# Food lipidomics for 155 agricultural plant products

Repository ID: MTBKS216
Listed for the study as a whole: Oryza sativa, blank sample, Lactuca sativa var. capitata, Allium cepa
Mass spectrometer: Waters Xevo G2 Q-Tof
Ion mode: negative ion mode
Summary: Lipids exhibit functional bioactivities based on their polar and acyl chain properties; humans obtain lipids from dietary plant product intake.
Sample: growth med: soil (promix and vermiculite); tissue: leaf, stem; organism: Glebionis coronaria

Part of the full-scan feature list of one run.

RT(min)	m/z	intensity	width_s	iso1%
0.36	206.911	1.4e2	2	-
0.37	144.883	2.0e2	3	-
0.37	134.864	5.4e2	2	-
0.37	137.010	3.0e2	2	-
0.38	229.143	2.6e2	2	-
0.38	160.844	3.0e2	2	-
0.38	162.840	3.0e2	2	-
0.38	201.114	1.8e2	2	-
0.39	322.713	2.6e2	4	-
0.39	360.079	3.4e2	1	-
0.40	146.943	4.1e2	2	-
0.40	184.919	3.6e2	2	-
0.40	102.944	3.3e2	2	-
0.41	178.979	4.5e2	2	-
0.41	210.892	3.5e2	1	-
0.41	137.012	2.2e2	3	-
0.41	336.856	3.0e2	2	-
0.41	123.902	2.7e2	1	-
0.41	276.735	2.2e2	2	-
0.41	228.983	1.8e2	2	-
0.41	102.951	5.9e2	2	-
0.41	230.980	1.8e2	2	-
0.41	161.885	1.5e2	2	-
0.42	211.133	2.5e2	3	-
0.42	109.040	5.3e2	11	-
0.42	141.893	1.8e2	1	-
0.43	206.973	4.3e2	3	-
0.43	314.041	3.2e2	5	-
0.44	234.762	3.7e2	1	-
0.44	178.975	3.1e2	5	-
0.45	206.977	2.3e2	4	-
0.46	136.866	3.1e2	1	-
0.46	206.921	1.8e2	3	-
0.46	455.930	3.3e2	1	-
0.47	353.993	3.4e2	2	-
0.47	184.137	2.4e2	2	-
0.47	162.839	4.1e2	2	-
0.48	210.948	3.7e2	4	-
0.48	221.844	3.6e2	5	-
0.48	351.998	3.2e2	2	-
0.48	142.881	1.6e2	2	-
0.48	249.113	1.4e2	2	-
0.48	214.880	2.4e2	2	-
0.48	141.872	1.6e2	2	-
0.48	671.462	1.4e2	2	-
0.49	137.027	2.0e2	2	-
0.50	257.818	1.9e2	2	-
0.51	195.811	2.6e2	2	-
0.51	211.133	4.1e2	1	-
0.51	160.842	3.4e2	4	-
0.52	197.808	4.0e2	2	-
0.52	195.806	4.2e2	1	-
0.52	180.922	2.6e2	1	-
0.53	162.839	3.3e2	2	-
0.53	137.010	2.0e2	2	-
0.54	182.839	2.8e2	2	-
0.54	141.866	1.5e2	4	-
0.54	134.863	5.4e2	1	-
0.54	255.823	2.6e2	1	-
0.54	256.957	2.2e2	5	-
0.54	182.921	1.8e2	2	-
0.54	169.882	1.6e2	2	-
0.55	197.806	2.4e2	1	-
0.56	117.022	1.6e2	2	-
0.56	141.869	3.4e2	2	-
0.56	134.867	4.8e2	8	-
0.56	162.836	4.0e2	3	-
0.56	178.981	3.7e2	1	-
0.57	180.925	5.9e2	2	-
0.57	144.882	1.6e2	5	-
0.57	221.842	4.2e2	4	-
0.59	219.846	6.6e2	3	-
0.60	142.887	3.7e2	2	-
0.60	182.925	2.3e2	1	-
0.60	162.842	4.4e2	2	-
0.61	329.073	4.1e2	2	-
0.62	137.012	2.2e2	8	-
0.62	189.857	3.5e2	4	-
0.62	253.000	1.7e2	2	-
0.62	142.879	1.6e2	2	-
0.62	141.866	1.4e2	4	-
0.63	182.921	2.4e2	2	-
0.63	160.839	4.4e2	1	-
0.64	197.810	3.1e2	3	-
0.64	257.821	2.4e2	2	-
0.64	143.864	1.4e2	2	-
0.64	180.840	6.0e2	5	-
0.64	221.840	4.0e2	2	-
0.64	182.838	1.8e2	2	-
0.65	180.842	6.2e2	6	-
0.65	671.467	2.1e2	2	-
0.65	109.041	5.7e2	6	-
0.66	529.295	1.4e2	3	-
0.66	219.846	5.3e2	3	-
0.66	187.860	3.6e2	5	-
0.66	136.865	2.2e2	3	-
0.67	180.919	1.9e2	3	-
0.68	203.943	1.4e2	3	-
0.68	162.842	3.4e2	3	-
0.69	252.995	2.3e2	3	-
0.69	341.049	2.8e2	3	-
0.70	255.831	1.8e2	2	-
0.70	162.834	1.9e2	2	-
0.71	136.861	3.5e2	3	-
0.71	199.803	3.6e2	3	-
0.72	210.949	6.5e2	4	-
0.72	221.842	3.8e2	4	-
0.72	671.467	1.5e2	2	-
0.72	693.438	1.4e2	3	-
0.73	134.868	4.4e2	4	-
0.73	257.820	3.0e2	3	-
0.73	252.997	2.8e2	4	-
0.73	187.863	3.4e2	2	-
0.73	195.810	3.5e2	2	-
0.73	255.823	2.9e2	1	-
0.73	187.858	1.9e2	2	-
0.74	182.960	2.1e2	6	-
0.74	141.870	1.8e2	6	-
0.74	180.841	5.6e2	2	-
0.75	160.843	5.5e2	2	-
0.75	320.713	2.3e2	1	-
0.76	293.179	6.7e2	3	-
0.76	322.716	3.3e2	6	-
0.76	189.858	1.8e2	2	-
0.77	294.180	2.8e2	2	-
0.77	199.804	2.5e2	2	-
0.77	166.908	1.5e2	2	-
0.77	219.846	5.7e2	5	-
0.77	178.981	3.3e2	6	-
0.77	236.102	2.8e2	3	-
0.78	195.814	3.3e2	2	-
0.78	189.854	2.8e2	2	-
0.78	106.041	2.0e2	1	-
0.78	117.020	1.6e2	2	-
0.78	341.048	2.5e2	3	-
0.78	203.937	1.6e2	2	-
0.78	182.921	2.4e2	7	-
0.79	210.948	5.7e2	3	-
0.80	257.815	2.3e2	2	-
0.80	299.865	3.7e2	2	-
0.80	100.933	1.6e2	2	-
0.80	132.863	5.1e2	2	-
0.81	134.872	1.6e2	2	-
0.81	137.005	1.9e2	2	-
0.82	206.974	3.4e2	2	-
0.83	256.957	2.2e2	2	-
0.83	276.739	2.2e2	2	-
0.83	180.923	1.8e2	2	-
0.83	210.955	5.0e2	2	-
0.84	219.849	4.9e2	2	-
0.84	195.813	3.4e2	2	-
0.84	322.723	2.9e2	2	-
0.84	324.718	1.8e2	2	-
0.84	199.807	1.9e2	2	-
0.85	257.819	3.0e2	2	-
0.85	142.883	2.2e2	6	-
0.85	109.041	4.2e2	2	-
0.85	221.844	3.7e2	3	-
0.85	197.804	2.6e2	8	-
0.85	134.866	2.7e2	3	-
0.85	212.951	2.4e2	2	-
0.85	695.459	2.0e2	5	-
0.85	182.836	1.6e2	4	-
0.86	137.009	1.9e2	1	-
0.86	144.883	2.6e2	1	-
0.87	210.954	4.6e2	3	-
0.87	197.808	3.0e2	2	-
0.88	255.822	3.7e2	3	-
0.88	160.845	3.7e2	5	-
0.89	162.838	4.3e2	3	-
0.89	180.925	2.0e2	2	-
0.89	206.972	4.2e2	2	-
0.89	100.932	2.6e2	2	-
0.89	136.860	2.3e2	2	-
0.89	182.945	2.2e2	2	-
0.90	195.809	2.8e2	4	-
0.90	178.976	1.7e2	2	-
0.90	187.857	3.5e2	1	-
0.90	137.004	4.7e2	2	-
0.90	197.813	3.0e2	2	-
0.91	124.053	1.5e2	1	-
0.91	320.715	2.4e2	3	-
0.92	180.838	4.5e2	2	-
0.93	160.841	3.4e2	2	-
0.93	252.997	3.0e2	2	-
0.93	695.460	1.7e2	1	-
0.93	162.840	3.3e2	4	-
0.93	276.739	1.9e2	2	-
0.93	295.040	1.6e2	3	-
0.94	197.809	3.5e2	2	-
0.95	143.866	1.6e2	2	-
0.95	219.844	6.0e2	5	-
0.95	322.712	2.3e2	3	-
0.95	189.858	2.0e2	1	-
0.96	187.864	2.6e2	1	-
0.96	193.161	2.2e2	3	-
0.97	322.720	3.1e2	2	-
0.98	197.806	3.2e2	2	-
0.98	180.927	2.3e2	3	-
0.98	193.156	3.6e2	2	-
0.98	144.880	1.8e2	2	-
0.99	132.863	2.2e2	2	-
0.99	318.713	1.5e2	1	-
0.99	109.041	5.1e2	3	-
0.99	257.823	2.4e2	2	-
1.00	187.863	5.2e2	1	-
1.00	197.815	2.1e2	2	-
1.00	199.806	1.4e2	3	-
1.00	178.980	4.1e2	3	-
1.00	180.921	2.9e2	2	-
1.01	106.041	2.0e2	3	-
1.01	255.821	2.6e2	2	-
1.02	206.974	2.2e2	7	-
1.02	195.810	2.4e2	4	-
1.02	143.863	1.7e2	3	-
1.04	210.948	5.0e2	1	-
1.04	174.952	2.2e2	2	-
1.04	197.808	4.8e2	2	-
1.04	137.012	2.1e2	5	-
1.06	187.861	3.4e2	3	-
1.06	295.133	1.5e2	2	-
1.07	162.837	2.4e2	3	-
1.07	671.468	2.3e2	4	-
1.07	221.841	4.8e2	4	-
1.07	199.807	2.6e2	2	-
1.08	195.814	3.5e2	4	-
1.08	252.994	2.7e2	2	-
1.08	100.933	2.1e2	2	-
1.09	695.464	3.1e2	2	-
1.09	206.970	2.4e2	4	-
1.09	255.821	2.8e2	3	-
1.10	199.806	2.2e2	2	-
1.11	210.952	3.9e2	3	-
1.11	322.720	2.3e2	3	-
1.11	210.948	5.8e2	3	-
1.11	197.808	3.9e2	3	-
1.12	132.871	4.9e2	3	-
1.12	255.826	2.6e2	2	-
1.12	259.817	1.5e2	2	-
1.12	695.460	2.8e2	2	-
1.12	168.887	2.0e2	4	-
1.12	320.722	1.9e2	2	-
1.12	143.866	1.9e2	2	-
1.12	324.706	1.4e2	3	-
1.13	144.883	3.1e2	2	-
1.13	295.134	2.2e2	2	-
1.14	160.845	4.1e2	2	-
1.14	671.467	3.6e2	2	-
1.14	261.889	2.6e2	3	-
1.14	182.922	2.6e2	7	-
1.14	251.162	4.7e2	2	-
1.14	134.865	3.7e2	3	-
1.15	256.954	1.8e2	4	-
1.15	693.433	1.6e2	3	-
1.16	322.714	2.8e2	4	-
1.16	178.972	2.0e2	2	-
1.16	141.866	1.7e2	5	-
1.16	293.209	3.7e2	1	-
1.16	142.881	1.7e2	1	-
1.16	184.949	1.6e2	2	-
1.17	257.821	2.6e2	2	-
1.17	255.820	2.1e2	1	-
1.18	189.857	2.1e2	2	-
1.19	197.812	4.3e2	2	-
1.19	178.979	1.5e2	2	-
1.19	160.842	3.9e2	2	-
1.19	162.840	3.7e2	4	-
1.19	341.047	2.0e2	3	-
1.19	106.041	2.0e2	2	-
1.19	693.453	1.6e2	3	-
1.20	109.039	4.6e2	1	-
1.20	123.056	2.0e2	3	-
1.20	164.838	2.4e2	3	-
1.20	132.868	1.8e2	4	-
1.20	124.050	1.6e2	2	-
1.20	141.872	1.5e2	2	-
1.21	144.879	1.6e2	4	-
1.21	180.924	2.1e2	8	-
1.22	189.853	1.6e2	1	-
1.22	134.864	4.2e2	2	-
1.22	295.044	3.8e2	2	-
1.22	256.955	2.1e2	4	-
1.22	711.333	1.9e2	2	-
1.22	137.032	1.6e2	1	-
1.23	322.718	3.5e2	2	-
1.23	136.862	1.7e2	2	-
1.23	695.474	1.7e2	5	-
1.23	100.934	1.6e2	3	-
1.24	141.867	4.3e2	1	-
1.24	261.893	2.9e2	2	-
1.24	722.367	2.7e2	2	-
1.24	676.353	1.6e2	3	-
1.24	134.867	3.0e2	1	-
1.25	109.041	4.6e2	2	-
1.25	311.166	4.0e2	2	-
1.25	671.460	1.8e2	3	-
1.25	252.171	1.7e2	4	-
1.25	675.364	3.0e2	3	-
1.25	315.839	1.4e2	3	-
1.26	251.162	5.7e2	3	-
1.26	197.810	2.4e2	2	-
1.26	124.053	1.6e2	2	-
1.27	311.171	5.1e2	2	-
1.27	136.859	1.8e2	2	-
1.28	134.867	4.2e2	2	-
1.28	100.934	1.4e2	1	-
1.28	132.868	3.1e2	3	-
1.28	341.054	2.7e2	3	-
1.29	252.996	1.8e2	4	-
1.29	199.803	1.6e2	3	-
1.29	562.309	1.8e2	2	-
1.30	711.329	1.5e2	3	-
1.31	320.720	2.7e2	1	-
1.31	109.041	5.6e2	6	-
1.31	322.703	1.6e2	3	-
1.32	195.812	4.0e2	2	-
1.32	773.324	1.8e2	2	-
1.32	210.948	6.4e2	2	-
1.32	255.820	4.1e2	2	-
1.33	187.860	3.8e2	3	-
1.33	106.041	2.2e2	5	-
1.33	160.844	3.0e2	2	-
1.34	206.970	2.3e2	2	-
1.34	137.008	2.1e2	4	-
1.34	675.366	3.6e2	2	-
1.35	722.364	4.0e2	2	-
1.35	187.863	2.3e2	2	-
1.35	182.926	1.7e2	3	-
1.36	158.978	3.3e2	1	-
1.36	199.807	3.0e2	3	-
1.36	100.933	2.2e2	2	-
1.36	693.444	2.2e2	3	-
1.36	712.335	2.2e2	3	-
1.37	671.477	4.3e2	2	-
1.37	137.012	1.6e2	2	-
1.37	299.860	1.4e2	2	-
1.38	320.712	2.0e2	4	-
1.38	143.865	1.7e2	4	-
1.38	695.478	1.6e2	4	-
1.39	562.324	1.8e2	2	-
1.39	178.980	1.6e2	2	-
1.39	341.055	3.2e2	3	-
1.39	125.872	1.6e2	1	-
1.40	210.948	5.7e2	4	-
1.40	187.861	2.6e2	2	-
1.40	691.422	1.5e2	2	-
1.41	695.467	1.6e2	2	-
1.41	141.866	4.0e2	2	-
1.42	162.838	4.3e2	3	-
1.42	187.865	3.7e2	3	-
1.42	109.043	4.2e2	3	-
1.43	259.820	1.4e2	5	-
1.43	144.883	2.3e2	3	-
1.43	507.278	1.8e2	2	-
1.43	137.038	1.5e2	3	-
1.43	293.183	2.4e2	2	-
1.43	261.889	2.1e2	2	-
1.43	474.253	1.8e2	2	-
1.44	164.842	2.7e2	1	-
1.44	257.822	2.2e2	2	-
1.44	320.720	3.7e2	3	-
1.45	295.228	3.1e2	4	-
1.46	322.714	2.6e2	2	-
1.46	134.865	1.8e2	1	-
1.47	206.972	2.7e2	4	-
1.47	482.265	2.0e2	2	-
1.47	514.319	3.7e2	2	-
1.47	687.225	1.8e2	2	-
1.47	199.803	1.6e2	3	-
1.48	671.466	2.6e2	1	-
1.48	562.322	1.4e2	3	-
1.48	187.859	3.2e2	2	-
1.48	219.847	6.2e2	2	-
1.49	106.042	1.8e2	1	-
1.50	550.287	5.8e2	6	-
1.50	197.809	4.0e2	5	-
1.50	109.039	6.6e2	4	-
1.50	160.844	4.2e2	4	-
1.50	199.801	1.8e2	1	-
1.50	123.055	1.8e2	3	-
1.51	134.864	3.9e2	1	-
1.51	613.223	2.0e2	3	-
1.51	324.712	1.6e2	3	-
1.51	142.883	5.7e2	2	-
1.51	177.901	2.6e2	1	-
1.52	137.009	2.8e2	3	-
1.52	132.870	2.2e2	2	-
1.52	259.819	1.8e2	3	-
1.52	277.218	3.6e2	4	-
1.52	671.477	3.0e2	3	-
1.52	638.165	2.9e2	2	-
1.53	325.180	5.8e2	2	-
1.53	257.818	2.9e2	6	-
1.53	299.000	1.6e2	3	-
1.53	174.953	2.0e2	1	-
1.53	199.803	1.9e2	2	-
1.53	158.971	1.5e2	2	-
1.54	221.841	4.9e2	7	-
1.55	195.810	3.4e2	3	-
1.55	219.844	5.7e2	5	-
